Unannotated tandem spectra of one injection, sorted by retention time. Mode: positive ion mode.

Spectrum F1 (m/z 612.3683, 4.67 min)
127.007;7 | 184.070;5 | 185.078;18 | 379.270;8 | 438.346;29 | 439.350;8 | 473.280;15 | 474.283;5 | 532.355;8 | 550.365;10 | 568.377;100 | 569.380;35 | 570.379;10 | 612.369;7

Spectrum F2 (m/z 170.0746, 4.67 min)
65.004;6 | 92.019;19 | 93.027;100 | 94.030;10 | 98.957;3 | 128.035;5 | 152.039;16 | 153.047;8 | 154.055;4 | 168.058;5 | 170.076;51

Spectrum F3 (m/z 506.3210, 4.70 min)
84.014;5 | 86.065;6 | 104.078;22 | 124.974;6 | 127.006;7 | 184.053;100 | 185.057;7 | 185.078;9 | 186.086;6 | 230.079;4 | 488.313;3 | 506.322;12

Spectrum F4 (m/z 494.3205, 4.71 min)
86.065;5 | 104.078;24 | 124.974;7 | 184.053;100 | 185.057;6 | 311.247;5 | 476.309;5 | 494.320;16

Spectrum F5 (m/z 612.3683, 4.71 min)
127.007;10 | 185.078;24 | 337.265;16 | 349.264;59 | 350.267;12 | 379.271;9 | 438.345;36 | 439.348;10 | 473.281;15 | 550.366;9 | 568.377;100 | 569.379;34 | 570.380;9 | 612.368;10

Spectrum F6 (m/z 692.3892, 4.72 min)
186.088;12 | 210.033;38 | 291.255;10 | 337.262;12 | 349.266;29 | 367.287;59 | 368.289;11 | 428.273;12 | 446.285;22 | 463.311;10 | 558.315;100 | 559.320;36 | 560.322;10 | 690.408;19

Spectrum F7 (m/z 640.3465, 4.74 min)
122.034;9 | 140.046;10 | 152.047;9 | 170.060;5 | 188.072;30 | 206.084;7 | 220.020;10 | 294.061;9 | 337.264;100 | 338.268;23 | 538.291;17 | 539.293;7 | 556.302;41 | 557.305;12

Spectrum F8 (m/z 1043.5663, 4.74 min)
88.008;5 | 106.021;12 | 154.988;10 | 173.000;5 | 260.038;6 | 263.223;17 | 337.264;100 | 338.267;23 | 350.260;9 | 417.234;14 | 504.269;22 | 505.272;7 | 522.280;58 | 523.283;16

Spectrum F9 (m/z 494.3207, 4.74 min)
84.012;3 | 86.066;5 | 104.078;20 | 124.974;8 | 184.053;100 | 185.058;6 | 185.074;4 | 186.084;4 | 333.281;3 | 476.309;4 | 494.317;15

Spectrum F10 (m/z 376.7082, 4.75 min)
84.013;93 | 95.056;7 | 127.006;97 | 128.009;13 | 170.023;29 | 171.001;10 | 185.078;50 | 186.085;100 | 187.088;14 | 229.070;11 | 230.079;71 | 290.273;7 | 318.267;26 | 319.271;8

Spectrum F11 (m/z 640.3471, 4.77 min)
122.034;9 | 140.046;10 | 185.075;8 | 188.071;26 | 206.083;8 | 293.272;8 | 333.194;25 | 337.264;100 | 338.266;25 | 340.312;16 | 349.269;9 | 538.291;12 | 556.302;23 | 557.307;9

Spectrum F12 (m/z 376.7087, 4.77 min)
84.012;100 | 109.996;13 | 110.044;18 | 125.998;16 | 127.007;80 | 128.008;58 | 156.054;19 | 170.022;17 | 185.077;41 | 186.087;50 | 229.071;12 | 230.079;35 | 317.201;11 | 318.268;14

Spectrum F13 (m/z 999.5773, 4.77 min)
184.053;100 | 185.056;6 | 337.264;7 | 520.337;72 | 521.340;20 | 522.343;3 | 542.320;8

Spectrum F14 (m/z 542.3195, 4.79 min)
86.065;8 | 95.056;4 | 104.078;4 | 146.958;100 | 164.970;3 | 240.083;4 | 337.264;70 | 338.267;17 | 359.247;7 | 483.244;65 | 484.247;18 | 542.320;25

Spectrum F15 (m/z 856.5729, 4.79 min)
146.958;16 | 337.264;8 | 483.244;49 | 484.248;13 | 542.320;100 | 543.323;32 | 544.325;6

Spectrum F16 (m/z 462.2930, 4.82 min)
108.977;4 | 126.005;11 | 136.975;5 | 164.025;10 | 165.009;10 | 182.037;100 | 183.041;7 | 337.264;31 | 338.268;7 | 444.282;7

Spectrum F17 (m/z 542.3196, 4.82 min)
84.012;6 | 86.065;10 | 95.055;7 | 104.078;13 | 146.958;100 | 184.053;33 | 337.264;61 | 338.267;17 | 349.266;11 | 359.249;6 | 473.195;11 | 483.243;78 | 484.249;22 | 542.323;22

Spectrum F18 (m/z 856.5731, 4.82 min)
104.078;9 | 146.958;8 | 337.265;9 | 478.289;4 | 483.245;41 | 484.249;10 | 542.320;100 | 543.323;36 | 544.325;5

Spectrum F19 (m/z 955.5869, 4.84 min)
104.079;12 | 184.054;17 | 216.046;6 | 263.225;6 | 306.269;8 | 337.264;100 | 338.268;22 | 460.279;23 | 478.289;77 | 479.293;22 | 483.243;6 | 520.338;48 | 521.341;17 | 542.318;11

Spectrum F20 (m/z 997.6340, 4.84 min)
104.078;10 | 184.053;19 | 502.327;5 | 520.338;100 | 521.341;28 | 522.344;5

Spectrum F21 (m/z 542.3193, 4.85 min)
86.065;5 | 104.078;35 | 146.958;19 | 337.264;12 | 338.267;3 | 483.244;100 | 484.248;26 | 485.250;4 | 542.319;15

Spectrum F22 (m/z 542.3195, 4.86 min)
86.065;4 | 104.078;36 | 146.958;19 | 337.264;12 | 483.245;100 | 484.248;25 | 485.250;4 | 502.327;3 | 542.319;15

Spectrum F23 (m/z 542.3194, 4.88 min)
86.065;5 | 104.078;30 | 146.958;21 | 165.044;3 | 184.053;4 | 237.034;3 | 251.051;8 | 269.063;6 | 297.061;6 | 337.264;14 | 483.245;100 | 484.248;26 | 485.251;5 | 542.320;14

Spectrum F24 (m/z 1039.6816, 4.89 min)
104.078;16 | 184.053;25 | 502.327;6 | 520.337;100 | 521.342;31 | 522.344;5 | 542.321;7 | 581.818;6 | 582.321;5 | 1039.681;9

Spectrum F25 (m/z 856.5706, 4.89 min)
104.078;23 | 297.060;5 | 315.072;4 | 483.245;56 | 484.248;15 | 495.301;3 | 541.311;5 | 542.320;100 | 543.322;33 | 544.324;6

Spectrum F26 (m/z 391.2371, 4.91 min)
110.043;10 | 125.999;20 | 127.007;26 | 128.010;12 | 154.987;11 | 170.052;14 | 185.078;59 | 186.085;26 | 209.026;15 | 292.253;14 | 315.239;12 | 353.260;12 | 389.271;13 | 391.238;100

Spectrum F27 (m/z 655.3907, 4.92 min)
142.025;28 | 239.122;34 | 254.064;44 | 318.073;63 | 319.094;74 | 320.095;18 | 349.266;55 | 367.287;100 | 368.290;24 | 450.328;27 | 460.312;41 | 478.321;61 | 496.289;26 | 496.337;32

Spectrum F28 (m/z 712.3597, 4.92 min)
127.059;17 | 186.085;20 | 296.111;57 | 337.265;25 | 349.262;22 | 376.083;100 | 391.239;37 | 417.267;30 | 487.318;14 | 558.315;17 | 575.369;16 | 665.410;17 | 709.448;14 | 712.360;42

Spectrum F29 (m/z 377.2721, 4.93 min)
84.013;14 | 95.055;26 | 97.994;58 | 109.072;19 | 115.023;100 | 127.007;64 | 128.008;18 | 135.092;16 | 157.078;94 | 159.094;70 | 185.078;38 | 186.085;38 | 251.051;14 | 292.251;14

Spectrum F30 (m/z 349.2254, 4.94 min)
81.038;10 | 84.013;19 | 97.994;35 | 107.058;10 | 115.023;11 | 121.074;9 | 127.007;43 | 184.053;16 | 185.078;18 | 186.088;18 | 239.030;7 | 280.142;8 | 347.242;10 | 349.225;100

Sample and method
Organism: Amanita gemmata
Instrument: impact HD
Extract: methanol
Material: mushroom fruiting body tissue
Setting: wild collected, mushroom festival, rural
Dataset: Mount Pisgah Mushrooms 2019 Samples
Repository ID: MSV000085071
